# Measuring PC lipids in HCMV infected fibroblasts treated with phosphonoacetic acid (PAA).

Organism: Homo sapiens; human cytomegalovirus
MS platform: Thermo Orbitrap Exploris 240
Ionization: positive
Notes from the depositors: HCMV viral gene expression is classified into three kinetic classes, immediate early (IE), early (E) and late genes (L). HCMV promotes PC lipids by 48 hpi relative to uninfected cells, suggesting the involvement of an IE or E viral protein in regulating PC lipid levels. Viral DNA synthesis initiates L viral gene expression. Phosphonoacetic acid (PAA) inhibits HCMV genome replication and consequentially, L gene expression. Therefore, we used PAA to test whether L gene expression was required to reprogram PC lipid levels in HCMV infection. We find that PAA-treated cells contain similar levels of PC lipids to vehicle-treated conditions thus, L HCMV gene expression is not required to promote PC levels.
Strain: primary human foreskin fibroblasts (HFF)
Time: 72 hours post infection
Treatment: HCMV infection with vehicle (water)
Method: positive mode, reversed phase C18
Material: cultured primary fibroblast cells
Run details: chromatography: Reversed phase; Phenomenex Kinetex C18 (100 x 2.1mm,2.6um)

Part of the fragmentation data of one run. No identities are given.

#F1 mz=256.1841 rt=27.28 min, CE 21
strong (>30%): 256.184
medium (5-30%): 194.009
weak (<5%): 125.107

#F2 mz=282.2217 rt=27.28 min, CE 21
strong (>30%): 282.221
weak (<5%): 57.978 90.976 91.043 111.142 111.147 123.877 156.046 183.149 202.069

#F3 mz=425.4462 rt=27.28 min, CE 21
strong (>30%): 158.964
medium (5-30%): 64.977 68.929 90.977 149.023 204.877 216.158 288.922 416.157

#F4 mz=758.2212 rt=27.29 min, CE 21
strong (>30%): 758.221
medium (5-30%): 149.045 184.073 225.042 239.095 281.051 299.062 341.018 355.070 359.029 415.036 429.089 503.107
weak (<5%): 171.157 185.816 217.246 221.084 243.986 244.300 265.949 278.020 285.009 295.104 343.001 344.976

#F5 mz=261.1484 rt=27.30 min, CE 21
strong (>30%): 95.919 149.023 154.019 202.090

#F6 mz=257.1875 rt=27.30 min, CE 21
strong (>30%): 257.188
medium (5-30%): 195.012
weak (<5%): 69.940 114.086 117.099 154.012 202.067

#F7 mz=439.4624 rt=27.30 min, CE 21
strong (>30%): 101.855 102.128 261.867 266.941 334.395 348.826

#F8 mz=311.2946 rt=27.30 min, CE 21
strong (>30%): 311.294
medium (5-30%): 208.189
weak (<5%): 51.982 69.953 70.918 84.872 115.021 125.107 207.186 260.115 281.782

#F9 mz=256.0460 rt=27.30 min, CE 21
strong (>30%): 194.009 256.046

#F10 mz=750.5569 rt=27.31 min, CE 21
strong (>30%): 88.112 413.266 750.559
medium (5-30%): 178.073 305.044

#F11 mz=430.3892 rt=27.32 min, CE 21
strong (>30%): 158.964
medium (5-30%): 60.081 64.977 98.984 298.851 311.295 328.665 430.389

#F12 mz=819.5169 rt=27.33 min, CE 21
strong (>30%): 102.123 155.026 186.833 323.203 351.811 388.118 429.239 793.370

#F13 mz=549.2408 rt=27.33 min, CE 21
strong (>30%): 151.866 196.825 383.225 413.267 481.012
medium (5-30%): 192.022 300.897

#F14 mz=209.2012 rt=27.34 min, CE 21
strong (>30%): 209.201
medium (5-30%): 149.023
weak (<5%): 167.034 191.070

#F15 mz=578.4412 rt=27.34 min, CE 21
strong (>30%): 92.986 95.903 147.019 178.966 202.090 209.076 384.757 419.843 521.603 523.366

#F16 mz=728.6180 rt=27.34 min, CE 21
strong (>30%): 88.112 113.105 253.777 334.878 363.268 431.939 433.709 562.370 565.042 713.000

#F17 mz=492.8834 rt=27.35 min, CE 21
strong (>30%): 102.128
medium (5-30%): 103.131
weak (<5%): 85.101

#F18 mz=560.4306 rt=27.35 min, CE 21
strong (>30%): 158.964 170.154 185.833
medium (5-30%): 76.948 88.969 164.944 165.813 195.156 233.047 271.961 281.864 340.834 463.809

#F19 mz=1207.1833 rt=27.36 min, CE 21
strong (>30%): 142.183 238.187 374.254 419.465 442.434

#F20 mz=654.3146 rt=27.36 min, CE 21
strong (>30%): 74.044 91.060 99.044 104.122 106.132 324.744 348.798 448.980 460.802

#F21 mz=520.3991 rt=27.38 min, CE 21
strong (>30%): 90.026 93.124 130.123 133.023 271.087 273.164 411.250 418.796 453.258

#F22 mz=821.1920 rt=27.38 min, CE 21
strong (>30%): 158.964 413.266 430.244 430.914
medium (5-30%): 157.205 161.924 353.151 431.240 548.682 656.700 811.124

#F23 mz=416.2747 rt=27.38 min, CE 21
strong (>30%): 416.275
medium (5-30%): 103.101 128.103 143.949 223.142 250.091

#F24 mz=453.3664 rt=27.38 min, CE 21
strong (>30%): 60.081 61.084
medium (5-30%): 57.027 87.094 97.899 104.929 140.989 235.826 292.309 431.206

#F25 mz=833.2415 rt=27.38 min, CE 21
strong (>30%): 355.070 833.240
medium (5-30%): 92.997 109.042 117.868 218.106 299.062 356.071 429.088 430.091 560.868 695.784 820.282

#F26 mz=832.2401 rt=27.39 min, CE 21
strong (>30%): 355.070 832.240
medium (5-30%): 149.045 221.085 239.094 270.240 270.791 281.051 299.061 413.266 429.088 745.471
weak (<5%): 339.162

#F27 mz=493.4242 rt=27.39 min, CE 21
strong (>30%): 102.128
medium (5-30%): 103.131
weak (<5%): 85.101

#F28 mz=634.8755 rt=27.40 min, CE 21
strong (>30%): 117.052 169.024 213.196 332.749 368.237

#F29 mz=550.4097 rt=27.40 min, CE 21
strong (>30%): 80.948 102.928 142.123 160.077 166.133 221.961 261.252 381.145 389.716 409.980 455.096

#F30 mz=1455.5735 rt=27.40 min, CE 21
strong (>30%): 275.937 336.283 349.104 401.920 424.692 529.956 1315.968

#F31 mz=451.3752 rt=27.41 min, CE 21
strong (>30%): 60.081
medium (5-30%): 61.084 392.287
weak (<5%): 71.086 149.023

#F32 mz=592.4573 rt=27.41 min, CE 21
strong (>30%): 92.875 102.880 111.083 156.005 169.989 221.841 400.094 479.930 498.413

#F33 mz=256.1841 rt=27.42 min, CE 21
strong (>30%): 256.184
medium (5-30%): 194.009
weak (<5%): 88.076

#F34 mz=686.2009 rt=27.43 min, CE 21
strong (>30%): 686.202
medium (5-30%): 95.056 239.161 257.224 316.077 335.949 341.018 355.071 357.068 360.029 361.027 413.268 429.087 430.087 431.089 467.144 511.225 661.598

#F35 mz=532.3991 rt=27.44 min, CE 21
strong (>30%): 142.123 203.086 413.267
medium (5-30%): 114.935 116.840 125.164 205.009 215.256 298.671 322.357 470.323 512.707

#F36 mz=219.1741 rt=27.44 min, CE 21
strong (>30%): 219.174
medium (5-30%): 203.085
weak (<5%): 95.998 110.857 116.944 138.914

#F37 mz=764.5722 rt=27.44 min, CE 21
strong (>30%): 102.128 764.572
medium (5-30%): 84.903 158.964 228.146 413.266 481.076 664.858

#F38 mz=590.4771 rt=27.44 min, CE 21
strong (>30%): 102.128
medium (5-30%): 129.869 203.942 237.134

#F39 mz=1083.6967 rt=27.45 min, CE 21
strong (>30%): 1083.696
medium (5-30%): 563.226 564.230 619.289 620.293 675.354 676.354 730.293 731.415 732.417 788.480
weak (<5%): 219.174 322.905 435.926 498.087 510.609 535.650 595.367 712.286 713.539 727.072 729.287 787.480

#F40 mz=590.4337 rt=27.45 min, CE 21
strong (>30%): 102.128
medium (5-30%): 69.011 102.032 114.145 124.047 166.200 172.952 194.867 351.809 389.768 411.804 498.923 547.687 585.393 590.430
